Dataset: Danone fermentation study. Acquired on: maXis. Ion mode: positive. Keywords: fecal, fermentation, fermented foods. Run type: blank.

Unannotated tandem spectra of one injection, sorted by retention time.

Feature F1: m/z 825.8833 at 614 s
peak_mz  Abund (%)
226.9532  55
352.8994  23
802.5315  19
802.8893  100
803.2217  46
803.5652  86
803.8965  70
821.8939  20
822.0848  20
822.2261  22

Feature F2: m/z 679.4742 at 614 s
peak_mz  Abund (%)
117.0903  11
200.9500  12
226.9425  11
337.1062  50
365.1362  100
366.1385  24
472.9104  12
677.1222  28
677.4109  51
677.4536  35

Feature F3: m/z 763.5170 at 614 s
peak_mz  Abund (%)
101.0707  100
102.0736  5
158.9630  7
226.9511  9
488.9100  2
556.8645  3
686.1337  2
753.7017  2
761.8644  2
763.5239  13

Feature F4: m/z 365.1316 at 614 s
peak_mz  Abund (%)
90.9775  15
158.9640  15
159.9648  1
226.9526  23
227.9516  2
273.3071  1
298.2015  1
363.1785  1
363.2500  1
365.1352  100

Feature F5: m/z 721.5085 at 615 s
peak_mz  Abund (%)
158.9653  7
226.9524  12
243.9387  5
362.9328  6
495.2716  4
515.9003  4
685.4368  100
686.4446  12
719.4802  4
721.5065  18

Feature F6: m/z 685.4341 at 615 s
peak_mz  Abund (%)
226.9521  1
685.4340  100

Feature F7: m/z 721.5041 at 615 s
peak_mz  Abund (%)
226.9515  8
495.2625  4
607.3860  4
663.4648  3
664.4514  3
685.3277  5
685.4360  100
686.4393  18
719.4902  3
721.5022  15

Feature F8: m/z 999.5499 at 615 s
peak_mz  Abund (%)
226.9510  4
337.1034  100
338.1065  19
339.1102  3
685.4342  20
686.4373  7
999.5499  2

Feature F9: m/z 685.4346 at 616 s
peak_mz  Abund (%)
684.4576  1
685.4344  100

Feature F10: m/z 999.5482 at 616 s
peak_mz  Abund (%)
337.1030  100
338.1059  17
339.1100  2
685.4333  16
686.4371  9

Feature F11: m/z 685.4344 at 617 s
peak_mz  Abund (%)
685.4345  100

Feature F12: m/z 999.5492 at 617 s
peak_mz  Abund (%)
226.9511  2
337.1039  100
338.1078  18
339.1099  3
685.4362  18
686.4365  8
687.4393  2

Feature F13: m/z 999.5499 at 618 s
peak_mz  Abund (%)
226.9506  3
337.1041  100
338.1067  17
685.4352  19
686.4384  8

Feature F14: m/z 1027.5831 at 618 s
peak_mz  Abund (%)
158.9629  4
226.9524  16
362.9199  8
365.1346  100
366.1377  23
367.1430  3
685.4365  8
686.4388  5
1025.6709  6
1027.5923  4

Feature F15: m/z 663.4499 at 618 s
peak_mz  Abund (%)
158.9645  24
226.9514  100
294.9392  19
362.9237  39
439.1989  43
495.2636  32
496.2628  21
551.3291  30
607.3843  18
663.4579  77

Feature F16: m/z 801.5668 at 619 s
peak_mz  Abund (%)
136.1090  71
140.1453  14
158.9625  30
226.9506  100
362.9240  14
430.9182  27
498.9083  18
783.5397  14
795.5659  13
799.5569  14

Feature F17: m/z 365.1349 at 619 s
peak_mz  Abund (%)
90.9761  15
158.9643  14
160.9641  1
162.9962  1
163.0163  1
226.9509  15
243.0981  1
320.9180  1
363.2434  1
365.1356  100

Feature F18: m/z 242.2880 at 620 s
peak_mz  Abund (%)
85.1013  100
98.9439  74
107.9657  100
198.2247  94

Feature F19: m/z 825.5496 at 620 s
peak_mz  Abund (%)
164.1436  36
226.9492  40
802.5451  19
802.8901  75
803.2217  100
803.5616  87
803.8947  41
821.5435  23
821.8891  26
823.5424  41

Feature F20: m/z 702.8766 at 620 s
peak_mz  Abund (%)
158.9623  22
226.9511  100
294.9417  8
362.9254  19
365.1330  22
430.9110  50
498.9039  20
699.4677  15
699.9743  8
700.4770  8

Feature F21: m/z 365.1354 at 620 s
peak_mz  Abund (%)
90.9759  20
91.9811  1
158.9635  22
226.9517  30
228.9519  1
243.0934  1
252.8766  1
298.9747  1
363.2464  2
365.1364  100

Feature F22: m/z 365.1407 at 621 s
peak_mz  Abund (%)
90.9775  11
158.9654  14
226.8990  1
226.9518  15
227.9444  1
230.9856  1
244.1066  1
363.1461  1
363.2446  2
365.1374  100

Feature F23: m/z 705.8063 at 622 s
peak_mz  Abund (%)
158.9654  18
226.9521  100
362.9247  15
365.1357  12
430.9163  30
431.9147  10
498.9010  9
686.7969  8
687.1409  11
705.8047  50

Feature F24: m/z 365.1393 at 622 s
peak_mz  Abund (%)
90.9767  13
158.9641  15
159.9690  1
226.9512  19
227.9556  1
230.9829  1
243.0987  2
363.2041  1
363.2397  1
365.1357  100

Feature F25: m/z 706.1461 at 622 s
peak_mz  Abund (%)
158.9637  30
226.9508  100
362.9232  27
365.1381  24
430.9137  65
498.9054  9
686.8089  13
703.5646  9
704.4737  15
706.1503  94

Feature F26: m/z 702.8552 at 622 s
peak_mz  Abund (%)
87.0451  10
90.9764  16
158.9645  20
226.9519  100
362.9238  13
430.9153  53
498.9120  20
566.8879  13
699.4644  27
699.9667  25

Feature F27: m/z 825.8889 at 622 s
peak_mz  Abund (%)
226.9502  26
802.8887  72
803.2267  100
803.5564  61
803.8910  48
804.2339  18
821.8881  20
822.2271  30
822.5689  15
823.5471  12

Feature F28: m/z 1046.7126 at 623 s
peak_mz  Abund (%)
158.9649  27
200.9552  24
226.9501  97
226.9854  17
362.9267  46
430.9127  50
498.8997  22
770.8399  17
1043.8184  16
1046.7075  100

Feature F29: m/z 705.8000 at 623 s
peak_mz  Abund (%)
90.9757  10
158.9646  32
226.9504  100
362.9219  28
365.1366  23
430.9147  77
498.8970  20
566.8833  14
687.4800  12
705.7991  98

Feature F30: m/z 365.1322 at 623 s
peak_mz  Abund (%)
90.9771  27
91.9783  1
158.9635  14
159.0109  1
162.9943  1
226.9483  20
228.9544  1
298.9760  1
363.2373  2
365.1355  100

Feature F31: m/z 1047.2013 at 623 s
peak_mz  Abund (%)
226.9517  58
294.9373  15
362.9261  25
430.9119  14
566.8876  19
906.8409  8
908.6594  8
1043.7025  9
1044.2068  8
1047.2086  100

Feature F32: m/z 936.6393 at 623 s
peak_mz  Abund (%)
158.9611  19
226.9505  100
362.9291  23
430.9110  40
498.9049  15
914.1382  18
932.6476  15
933.6799  12
934.6454  13
936.6509  54

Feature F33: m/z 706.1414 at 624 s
peak_mz  Abund (%)
158.9632  28
226.9505  54
362.9276  20
365.1362  13
430.9117  43
498.8998  14
686.7935  9
703.5623  10
704.4767  21
706.1399  100

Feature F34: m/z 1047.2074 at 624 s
peak_mz  Abund (%)
158.9642  8
200.9545  8
216.9223  6
226.9520  43
265.9629  6
362.9248  14
430.9113  10
734.7943  6
1024.2009  5
1047.2012  100

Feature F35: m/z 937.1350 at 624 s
peak_mz  Abund (%)
158.9643  18
226.9518  100
362.9249  22
430.9155  8
634.8661  12
664.9579  8
702.8591  12
901.6238  7
914.1312  14
937.1356  53

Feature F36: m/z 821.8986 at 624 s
peak_mz  Abund (%)
90.9774  14
216.9176  18
226.9520  31
685.4351  14
802.8854  94
803.2228  72
803.5574  100
803.8881  28
804.2363  35
821.8931  30

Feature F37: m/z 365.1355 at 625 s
peak_mz  Abund (%)
85.1008  1
90.9762  25
158.9658  12
159.9656  1
163.0018  3
226.9245  2
226.9532  18
227.9565  1
363.2477  2
365.1366  100

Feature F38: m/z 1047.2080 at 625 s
peak_mz  Abund (%)
158.9664  10
226.9502  35
362.9319  9
430.9290  7
1017.6768  8
1023.6969  12
1024.2133  13
1025.2058  8
1044.7445  7
1047.2095  100

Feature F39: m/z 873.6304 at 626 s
peak_mz  Abund (%)
158.9633  7
226.9510  35
362.9264  7
430.9102  6
498.9044  4
559.5170  100
560.5193  39
566.8856  8
634.8757  4
849.5811  7

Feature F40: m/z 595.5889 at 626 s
peak_mz  Abund (%)
90.9809  13
158.9642  31
184.8905  9
226.9516  100
252.8726  15
294.9435  19
362.9233  18
392.9546  11
401.0045  14
430.9108  11

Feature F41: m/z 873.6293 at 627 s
peak_mz  Abund (%)
90.9776  3
226.9499  23
337.1073  4
362.9320  6
430.9068  7
559.5159  100
560.5182  43
561.5192  8
566.8795  6
634.8734  5

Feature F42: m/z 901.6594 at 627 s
peak_mz  Abund (%)
158.9617  8
226.9497  47
362.9249  16
365.1319  13
430.9010  9
559.5128  100
560.5172  38
897.6870  8
899.6155  10
899.9359  11

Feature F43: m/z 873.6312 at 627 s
peak_mz  Abund (%)
158.9629  7
226.9524  12
294.9384  3
337.0999  5
362.9288  4
430.9105  5
559.5179  100
560.5200  35
561.5087  8
870.5844  3

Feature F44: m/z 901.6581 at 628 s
peak_mz  Abund (%)
158.9641  11
226.9489  25
362.9282  11
365.1316  13
430.9048  7
559.5164  100
560.5166  33
561.5179  8
899.6342  10
899.9534  15

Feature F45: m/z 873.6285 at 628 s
peak_mz  Abund (%)
158.9634  7
226.9502  19
337.1060  5
338.1193  3
362.9288  5
430.9137  3
559.5156  100
560.5196  34
561.5185  6
566.8917  4

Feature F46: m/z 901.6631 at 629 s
peak_mz  Abund (%)
158.9619  11
226.9497  40
362.9284  16
365.1322  12
559.5157  100
560.5214  41
561.5255  9
702.8558  7
899.6216  15
899.9478  17

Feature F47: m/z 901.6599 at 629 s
peak_mz  Abund (%)
158.9634  9
226.9519  38
365.1391  9
559.5157  100
560.5178  29
561.5185  11
634.8799  10
899.6199  10
899.7299  7
899.9608  19

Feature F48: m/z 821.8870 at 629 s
peak_mz  Abund (%)
158.9641  17
164.1454  14
226.9517  32
559.5170  14
786.0070  15
802.8837  54
803.2230  100
803.5589  61
803.8833  42
821.8806  62

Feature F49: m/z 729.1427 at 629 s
peak_mz  Abund (%)
226.9503  16
685.4328  100
686.4374  54
687.4548  15
705.4696  36
705.8010  23
706.1456  34
706.4811  26
706.8176  23
727.4799  43

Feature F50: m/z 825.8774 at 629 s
peak_mz  Abund (%)
226.9489  20
802.8829  59
803.2192  100
803.5546  59
803.8871  39
821.8859  26
822.2262  33
822.5541  33
822.8979  15
823.5522  18

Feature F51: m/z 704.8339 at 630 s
peak_mz  Abund (%)
87.0434  11
90.9769  14
158.9634  26
226.9502  100
362.9217  31
365.1375  16
430.9099  57
498.8987  9
634.8677  7
690.1323  8

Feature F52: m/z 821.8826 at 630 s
peak_mz  Abund (%)
226.9265  10
226.9517  28
447.8988  11
786.0150  14
802.8849  81
803.2182  100
803.5564  59
803.8949  44
804.2285  23
821.8919  96

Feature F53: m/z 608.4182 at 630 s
peak_mz  Abund (%)
200.9518  44
226.9546  43
336.9240  21
337.1157  17
404.9189  16
605.3827  51
606.3969  31
606.5356  14
606.6752  14
608.4099  100

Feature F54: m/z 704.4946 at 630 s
peak_mz  Abund (%)
158.9641  30
226.9502  100
294.9325  9
362.9263  32
365.1352  18
430.9116  44
498.9009  7
566.8942  9
669.4283  6
702.4946  6

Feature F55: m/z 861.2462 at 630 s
peak_mz  Abund (%)
158.9633  59
226.9539  61
420.8965  46
559.5248  38
793.4762  32
802.8883  100
803.2278  57
803.5471  32
840.8965  34
846.7203  32

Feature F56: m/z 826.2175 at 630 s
peak_mz  Abund (%)
226.9521  23
802.8867  100
803.2193  64
803.5545  64
803.8942  36
821.8856  24
822.2222  36
822.5606  35
822.8945  16
823.5396  17

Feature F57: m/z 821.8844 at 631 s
peak_mz  Abund (%)
158.9683  19
226.9493  55
802.1903  11
802.7915  11
802.8931  70
803.2202  100
803.5632  53
803.8888  34
804.2333  17
821.8809  49

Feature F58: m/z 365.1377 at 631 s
peak_mz  Abund (%)
90.9760  20
135.1151  1
158.9637  20
160.9699  1
226.9510  20
227.9659  1
243.1023  1
363.2223  1
363.2490  3
365.1350  100

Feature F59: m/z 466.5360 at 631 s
peak_mz  Abund (%)
158.9624  4
202.1524  4
217.0065  4
226.9418  7
227.9571  7
251.0891  5
265.9666  5
298.9692  4
398.1186  5
466.5365  100

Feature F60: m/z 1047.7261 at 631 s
peak_mz  Abund (%)
226.9511  100
430.9033  19
498.9056  20
838.8260  16
1023.6974  19
1024.1982  52
1044.2546  23
1044.7275  22
1045.7981  20
1046.1876  18

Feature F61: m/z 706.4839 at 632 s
peak_mz  Abund (%)
158.9642  8
200.9524  4
226.9501  28
362.9258  17
365.1350  14
430.9128  25
431.9142  3
704.1566  5
704.4688  8
706.4824  100

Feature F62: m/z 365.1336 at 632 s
peak_mz  Abund (%)
90.9773  23
158.9663  19
160.9647  2
226.9507  22
228.9583  2
243.0997  1
319.1915  1
362.2379  1
363.2417  3
365.1362  100

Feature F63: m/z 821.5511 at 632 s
peak_mz  Abund (%)
226.9528  41
343.2312  10
686.4384  10
802.8895  64
803.2233  100
803.2935  16
803.5508  54
803.8935  40
804.2273  10
821.5514  67

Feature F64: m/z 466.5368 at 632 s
peak_mz  Abund (%)
90.9789  4
158.9642  10
226.9523  4
227.9702  4
244.3016  3
256.8410  4
284.8313  4
421.3408  4
464.3113  3
466.5339  100

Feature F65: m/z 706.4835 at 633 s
peak_mz  Abund (%)
158.9636  10
226.9530  29
362.9249  9
365.1371  14
430.9144  19
431.9181  4
498.9016  4
704.4774  4
704.9752  5
706.4839  100

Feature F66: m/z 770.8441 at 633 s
peak_mz  Abund (%)
158.9640  27
226.9514  100
362.9256  31
430.9159  44
498.8996  27
566.8819  22
567.8840  11
634.8694  10
702.8591  11
770.8499  10

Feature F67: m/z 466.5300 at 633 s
peak_mz  Abund (%)
85.9948  3
90.9743  3
226.9167  3
226.9532  15
252.1798  3
259.0582  3
265.9516  4
464.2809  3
464.3378  3
466.5337  100

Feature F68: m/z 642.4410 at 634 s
peak_mz  Abund (%)
157.0226  7
226.9540  29
283.2621  11
298.9726  11
336.9252  13
611.3878  10
639.6205  8
640.4101  100
640.9166  43
642.4377  27

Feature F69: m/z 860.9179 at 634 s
peak_mz  Abund (%)
226.9492  35
230.2198  10
430.9222  15
802.8955  18
803.2097  13
803.5544  19
803.8875  17
840.9242  11
857.6163  9
860.9304  100

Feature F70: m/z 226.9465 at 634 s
peak_mz  Abund (%)
90.9563  3
90.9764  100
144.1037  3
158.9627  49
171.0918  2
226.9460  2

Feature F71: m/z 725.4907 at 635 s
peak_mz  Abund (%)
226.9531  15
685.4320  100
686.4365  65
687.4423  19
705.4769  12
705.7961  18
706.1453  21
706.4816  18
706.8199  17
725.4886  29

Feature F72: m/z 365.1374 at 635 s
peak_mz  Abund (%)
90.9759  10
158.9636  15
159.9669  1
162.9973  1
226.2213  1
226.9518  26
227.9546  2
230.9885  1
363.2459  1
365.1354  100

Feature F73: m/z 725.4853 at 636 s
peak_mz  Abund (%)
226.9476  11
685.4365  100
686.4380  51
687.4532  11
705.4803  7
705.8097  8
706.1498  15
706.4882  12
706.8082  8
725.4857  53

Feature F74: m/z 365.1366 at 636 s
peak_mz  Abund (%)
90.9765  16
158.9630  19
162.9945  1
226.9520  24
228.9479  1
243.1006  1
298.0401  1
363.2431  2
363.2964  1
365.1349  100

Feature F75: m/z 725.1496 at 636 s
peak_mz  Abund (%)
226.9489  22
685.3412  8
685.4373  100
686.4286  38
687.4408  19
706.1439  9
706.4865  14
706.8218  16
723.4996  7
725.1522  46

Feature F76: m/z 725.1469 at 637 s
peak_mz  Abund (%)
158.9644  10
226.9500  10
685.4322  95
686.4380  33
705.4637  16
705.8028  10
706.4877  10
706.8189  11
723.4926  10
725.1444  100

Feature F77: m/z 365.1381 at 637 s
peak_mz  Abund (%)
90.9761  18
158.9627  18
160.0313  1
160.9639  1
163.0014  2
186.8342  1
226.9514  21
227.9550  2
363.2446  1
365.1349  100

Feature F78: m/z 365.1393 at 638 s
peak_mz  Abund (%)
90.9769  17
158.9623  19
159.9651  1
160.9643  1
226.9487  24
227.9540  1
243.0950  2
299.1102  1
363.2448  2
365.1347  100

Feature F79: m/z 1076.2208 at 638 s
peak_mz  Abund (%)
226.9502  65
362.9229  16
430.9091  14
498.8979  16
702.8687  8
906.8265  8
1047.1855  8
1052.7146  9
1053.2515  9
1076.2235  100

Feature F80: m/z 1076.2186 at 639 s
peak_mz  Abund (%)
158.9629  22
226.9505  85
362.9249  19
430.9170  19
431.9117  11
702.8590  11
770.8531  17
1053.7190  9
1073.7590  11
1076.2211  100

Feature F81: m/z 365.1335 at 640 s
peak_mz  Abund (%)
90.9773  12
158.9628  15
159.9689  1
162.9956  1
219.1393  1
226.9511  17
243.1000  1
298.9714  1
363.2457  2
365.1351  100

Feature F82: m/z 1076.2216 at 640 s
peak_mz  Abund (%)
90.9742  6
158.9627  8
226.9518  39
362.9240  10
430.9165  10
702.8341  6
770.8589  9
1052.7175  5
1053.2211  9
1076.2220  100

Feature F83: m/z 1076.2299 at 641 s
peak_mz  Abund (%)
226.9501  30
256.9622  6
362.9260  8
430.9178  11
634.8609  5
702.8701  6
1021.5297  5
1050.0529  5
1074.2559  6
1076.2263  100

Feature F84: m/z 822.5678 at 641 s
peak_mz  Abund (%)
158.9627  14
226.9505  37
430.9156  14
802.8854  58
803.2219  83
803.5513  44
803.8900  19
820.5458  19
820.8954  12
822.5642  100

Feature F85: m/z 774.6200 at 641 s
peak_mz  Abund (%)
138.8193  9
158.9630  28
200.9530  12
226.9504  100
362.9249  17
430.9089  25
566.8815  16
706.6324  57
707.6346  23
708.6378  13

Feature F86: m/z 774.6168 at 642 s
peak_mz  Abund (%)
158.9661  19
226.9503  100
362.9264  16
430.9175  25
498.8956  19
499.9092  9
566.8813  16
706.6301  84
707.6386  24
708.6418  13

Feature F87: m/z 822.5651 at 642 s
peak_mz  Abund (%)
226.9509  24
227.9613  6
786.0228  11
798.1927  7
802.8895  38
803.2203  51
803.5518  27
803.8862  17
820.8961  8
822.5664  100

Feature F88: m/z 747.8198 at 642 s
peak_mz  Abund (%)
226.9501  33
711.3845  30
724.8060  95
725.1509  100
725.4841  55
725.8202  48
726.1652  33
744.4940  52
744.8318  33
745.5927  28

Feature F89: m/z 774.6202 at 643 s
peak_mz  Abund (%)
158.9634  31
226.9508  85
362.9286  27
430.9117  33
498.8960  25
706.6277  100
707.6331  63
708.6119  12
725.1552  9
771.0125  13

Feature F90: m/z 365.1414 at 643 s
peak_mz  Abund (%)
90.9764  100
158.8844  5
158.9631  80
184.8908  8
226.9511  83
227.9581  5
244.0987  5
297.0193  5
307.1299  7
363.2492  6

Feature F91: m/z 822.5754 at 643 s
peak_mz  Abund (%)
226.9508  34
430.9107  8
802.8937  57
803.2314  44
803.5651  38
803.9020  13
820.1652  9
820.5756  21
821.0612  19
822.5715  100

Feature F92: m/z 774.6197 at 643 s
peak_mz  Abund (%)
158.9650  19
226.9521  75
362.9265  23
430.9130  20
498.9082  21
634.8791  12
706.6356  100
707.6348  76
708.6385  12
728.6085  8

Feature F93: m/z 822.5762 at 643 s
peak_mz  Abund (%)
226.9524  47
683.8665  8
802.8844  61
803.2199  36
803.5614  43
803.9104  18
819.6046  9
820.5643  23
821.0564  9
822.5656  100

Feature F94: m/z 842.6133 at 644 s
peak_mz  Abund (%)
158.9663  36
226.9517  100
362.9240  48
430.9124  45
566.8818  28
702.8586  14
706.6329  71
707.6325  41
821.5486  12
822.5649  21

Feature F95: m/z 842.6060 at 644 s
peak_mz  Abund (%)
158.9658  24
226.9510  100
362.9245  34
430.9144  34
566.8874  28
634.8740  16
706.6289  85
707.6334  53
708.6386  17
822.5751  21

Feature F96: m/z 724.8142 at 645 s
peak_mz  Abund (%)
90.9783  5
226.9520  12
685.4388  66
686.4457  31
706.1310  5
709.8024  4
722.4976  5
722.5425  5
723.1719  5
724.8127  100

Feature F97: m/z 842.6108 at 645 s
peak_mz  Abund (%)
158.9660  24
226.9517  100
362.9297  29
430.9179  24
566.8856  28
706.6340  90
707.6416  49
821.0561  18
821.5586  24
822.2355  19

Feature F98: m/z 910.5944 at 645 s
peak_mz  Abund (%)
90.9753  7
158.9627  29
226.9506  100
294.9377  6
362.9281  18
430.9145  21
702.8475  7
873.0813  7
908.7177  5
910.5850  16

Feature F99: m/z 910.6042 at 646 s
peak_mz  Abund (%)
158.9650  36
226.9527  100
228.9560  7
362.9294  11
430.9134  9
566.8922  8
702.8430  8
706.6326  6
770.8492  8
894.5859  5

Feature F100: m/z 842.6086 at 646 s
peak_mz  Abund (%)
158.9639  30
226.9523  100
362.9277  38
430.9156  37
566.8906  26
706.6370  75
707.6359  43
822.2472  15
822.5682  19
822.8945  17

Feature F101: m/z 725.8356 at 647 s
peak_mz  Abund (%)
87.0462  4
685.4352  46
686.4443  17
687.4398  4
705.8071  7
723.4984  9
724.0278  4
724.1789  5
724.2549  6
725.8271  100

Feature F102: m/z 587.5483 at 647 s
peak_mz  Abund (%)
90.9786  4
216.9233  3
226.9476  11
269.1799  5
281.2987  4
317.9211  5
352.9095  4
554.2945  4
585.5126  4
587.5478  100

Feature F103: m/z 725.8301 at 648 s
peak_mz  Abund (%)
87.0435  4
685.4401  50
686.4448  24
687.4446  8
704.9843  5
705.4559  5
723.6179  6
723.9934  6
724.2432  6
725.8306  100

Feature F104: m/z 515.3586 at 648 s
peak_mz  Abund (%)
107.9697  15
158.9650  35
226.9506  35
243.9423  29
256.2611  13
283.2616  33
362.9259  10
447.9094  19
512.5027  24
515.3552  100

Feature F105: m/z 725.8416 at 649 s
peak_mz  Abund (%)
117.0923  4
158.9631  6
226.9508  10
685.4362  49
686.4362  10
687.4389  7
709.7404  4
723.8278  4
724.2516  13
725.8345  100

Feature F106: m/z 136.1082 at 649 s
peak_mz  Abund (%)
93.0720  8
120.0808  29
121.0881  100
134.0972  54

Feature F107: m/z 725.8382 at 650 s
peak_mz  Abund (%)
87.0448  4
226.9561  6
685.4399  39
686.4415  19
687.4405  5
710.4998  4
723.4949  7
724.0156  4
724.2476  5
725.8334  100

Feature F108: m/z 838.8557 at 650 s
peak_mz  Abund (%)
158.9652  17
226.9510  100
294.9395  11
362.9252  26
430.9120  21
566.8884  28
634.8749  11
702.8561  16
706.6353  15
836.5396  10

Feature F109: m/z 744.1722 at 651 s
peak_mz  Abund (%)
200.9524  29
294.9358  34
362.9220  30
724.8153  38
725.1573  42
725.4987  64
725.8359  68
726.5199  30
741.5007  64
744.1653  100

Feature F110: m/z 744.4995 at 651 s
peak_mz  Abund (%)
150.1290  35
226.9574  35
362.9244  23
430.9161  27
724.8214  21
725.1534  21
725.5017  40
725.8262  41
726.1641  24
744.4965  100

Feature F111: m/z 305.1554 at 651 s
peak_mz  Abund (%)
90.9794  9
91.0540  14
190.0225  7
212.2382  24
236.9021  5
239.8863  5
242.9685  7
303.1249  6
305.1590  100

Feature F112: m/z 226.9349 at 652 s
peak_mz  Abund (%)
90.9771  100
158.9631  54

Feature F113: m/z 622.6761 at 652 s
peak_mz  Abund (%)
158.9646  12
226.9487  20
311.2922  10
340.3656  10
420.9021  10
574.3702  9
619.3641  100
619.4313  34
620.3730  37
622.6790  34

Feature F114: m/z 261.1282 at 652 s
peak_mz  Abund (%)
91.9833  1
117.8867  3
135.0031  2
149.0565  2
179.1052  2
203.1091  2
206.1185  3
220.1730  2
245.1581  4
261.1310  100

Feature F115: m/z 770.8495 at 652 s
peak_mz  Abund (%)
158.9656  36
226.9519  100
294.9391  11
362.9273  22
430.9177  30
498.9016  18
566.8986  19
706.6250  10
744.4913  14
767.5235  8

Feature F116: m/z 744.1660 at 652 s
peak_mz  Abund (%)
150.1278  29
158.9673  22
226.9469  18
676.6359  13
725.4925  23
725.8223  21
726.1722  18
740.7073  13
742.5089  19
744.1711  100

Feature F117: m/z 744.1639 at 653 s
peak_mz  Abund (%)
150.1277  17
226.9522  40
362.9269  14
430.9211  12
724.8065  14
725.5176  18
725.8322  17
741.4992  12
742.5087  14
744.1629  100

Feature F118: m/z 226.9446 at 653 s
peak_mz  Abund (%)
90.9770  100
91.9780  2
97.1028  2
158.9638  44
159.9730  5
